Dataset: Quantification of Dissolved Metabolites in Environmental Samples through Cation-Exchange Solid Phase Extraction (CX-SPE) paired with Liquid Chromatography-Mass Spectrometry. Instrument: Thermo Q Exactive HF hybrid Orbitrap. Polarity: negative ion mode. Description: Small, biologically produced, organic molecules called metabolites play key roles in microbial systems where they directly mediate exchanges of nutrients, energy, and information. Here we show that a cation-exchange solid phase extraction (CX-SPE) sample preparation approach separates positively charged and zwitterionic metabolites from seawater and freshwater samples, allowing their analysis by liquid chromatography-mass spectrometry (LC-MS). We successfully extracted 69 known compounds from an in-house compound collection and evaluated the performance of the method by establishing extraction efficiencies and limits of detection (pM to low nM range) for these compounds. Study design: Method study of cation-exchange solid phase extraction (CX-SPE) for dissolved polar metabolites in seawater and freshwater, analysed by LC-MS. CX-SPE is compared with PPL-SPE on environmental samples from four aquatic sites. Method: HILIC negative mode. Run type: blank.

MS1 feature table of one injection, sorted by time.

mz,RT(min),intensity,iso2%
204.089,16.24,8.7e4,-
169.051,16.24,7.9e4,-
230.105,16.24,7.6e4,-
192.911,16.24,7.6e4,-
172.051,16.24,7.1e4,-
94.040,16.24,6.5e4,-
119.035,16.24,6.4e4,-
207.088,16.24,6.2e4,-
84.044,16.24,6.2e4,-
153.066,16.24,5.3e4,-
123.067,16.24,5.3e4,-
141.030,16.24,5.1e4,-
112.051,16.24,4.9e4,-
121.059,16.24,4.7e4,-
118.004,16.24,4.6e4,-
132.039,16.24,4.5e4,-
230.068,16.24,4.4e4,-
164.057,16.24,4.3e4,-
158.055,16.24,4.2e4,-
220.084,16.24,4.2e4,-
182.057,16.24,4.2e4,-
168.041,16.24,4.1e4,-
180.926,16.24,4.1e4,-
190.062,16.24,4.0e4,-
244.084,16.24,4.0e4,-
181.073,16.24,3.9e4,-
187.073,16.24,3.8e4,-
119.048,16.24,3.6e4,-
117.018,16.25,2.7e5,-
99.925,16.25,1.3e5,-
61.115,16.25,1.3e5,-
212.133,16.25,6.4e4,-
114.933,16.27,1.2e5,-
273.884,16.27,4.7e4,-
139.062,16.27,4.0e4,-
78.958,16.29,4.0e4,-
61.002,16.30,1.7e5,-
61.017,16.32,1.8e5,-
136.891,16.32,8.4e4,-
61.017,16.35,1.3e5,-
156.041,16.37,4.0e4,-
136.942,16.42,1.2e5,-
298.914,16.42,6.8e4,-
61.115,16.43,1.3e5,-
110.939,16.43,6.1e4,-
118.926,16.43,5.1e4,-
246.100,16.52,4.2e4,-
173.035,16.57,4.6e4,-
61.115,16.58,8.4e4,-
158.126,16.58,3.6e4,-
114.935,16.63,1.1e5,-
61.115,16.65,1.4e5,-
198.954,16.65,1.1e5,-
214.080,16.68,2.5e5,-
262.908,16.68,4.0e4,-
167.836,16.70,3.8e4,-
76.987,16.71,7.9e4,-
157.011,16.71,7.5e4,-
269.116,16.71,5.1e4,-
178.073,16.71,4.7e4,-
108.044,16.71,4.5e4,-
124.001,16.71,4.2e4,-
149.083,16.71,4.1e4,-
123.067,16.71,3.8e4,-
118.004,16.71,3.7e4,-
117.020,16.73,1.1e5,-
104.024,16.73,9.8e4,-
160.062,16.73,9.4e4,-
174.078,16.73,8.4e4,-
132.019,16.73,6.4e4,-
172.070,16.73,5.8e4,-
97.003,16.73,5.0e4,-
135.038,16.73,4.5e4,-
436.835,16.73,4.5e4,-
93.020,16.73,4.2e4,-
93.028,16.73,4.1e4,-
124.015,16.73,4.0e4,-
93.045,16.73,3.7e4,-
251.105,16.75,4.8e4,-
84.019,16.76,1.0e5,-
282.911,16.76,5.0e4,-
188.082,16.76,4.1e4,-
61.115,16.78,1.0e5,-
212.019,16.78,8.0e4,-
244.084,16.78,4.6e4,-
224.094,16.78,4.4e4,-
234.100,16.78,3.9e4,-
153.030,16.81,4.5e4,-
159.011,16.81,3.7e4,-
180.926,16.83,4.6e4,-
440.861,16.83,4.0e4,-
110.071,16.84,4.1e4,-
187.081,16.84,3.7e4,-
157.011,16.86,5.7e4,-
227.105,16.86,4.7e4,-
61.017,16.88,1.2e5,-
227.082,16.88,5.2e4,-
108.032,16.88,3.6e4,-
212.017,16.93,6.0e4,-
61.027,16.96,8.2e4,-
